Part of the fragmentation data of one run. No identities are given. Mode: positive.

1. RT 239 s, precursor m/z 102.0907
100.103:100

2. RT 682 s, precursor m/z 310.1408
103.052:45
107.043:46
118.072:65
119.083:48
123.086:63
131.043:49
132.074:55
137.065:48
147.113:64
150.131:40
151.085:100
155.053:42
159.121:38
164.081:39
167.060:79
168.068:50
194.070:62
205.038:52
231.059:47
264.066:40
264.228:64
310.140:76

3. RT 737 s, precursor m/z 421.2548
109.076:100
120.053:17
123.056:16
130.061:20
135.074:23
137.090:15
149.094:15
161.960:21
168.056:18
175.109:18
185.067:19
186.102:31
207.108:43
209.095:21
223.032:30
223.114:17
260.788:20
267.021:15
308.219:14
313.028:35
313.096:32
339.087:19

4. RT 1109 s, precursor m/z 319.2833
108.066:64
109.100:21
119.026:12
130.075:100
130.109:10
133.103:52
135.870:22
148.096:35
149.948:4
167.059:27
217.092:40
220.134:52
220.170:4
238.962:9
242.212:5
290.820:21
300.915:18
304.778:17

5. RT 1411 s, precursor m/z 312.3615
130.121:23
130.153:2
131.083:11
143.069:24
144.075:8
156.079:28
156.133:1
157.086:2
172.831:1
176.905:1
212.140:4
212.154:1
254.283:11
312.360:100

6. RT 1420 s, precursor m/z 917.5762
503.242:7
521.253:5
547.232:2
551.263:100
552.269:34
565.242:10
579.258:31
580.264:5
606.244:6
607.252:20
621.269:8
638.269:5
639.279:91
640.281:7
799.549:5
830.566:12
858.560:3
885.549:22
886.549:3
899.562:2
917.576:51

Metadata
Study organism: Environmental
Instrument: Agilent 6545 LC/Q-TOF
Study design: Ex vivo communities derived from human microbiome samples were incubated with a range of drugs to study microbial drug metabolism. Runs cover drug incubations in several donor communities and in GAM medium with each drug.
Sample: medium: GAM medium; treatment: Misoprostol
Dataset: Drug metabolism by the human gut microbiome
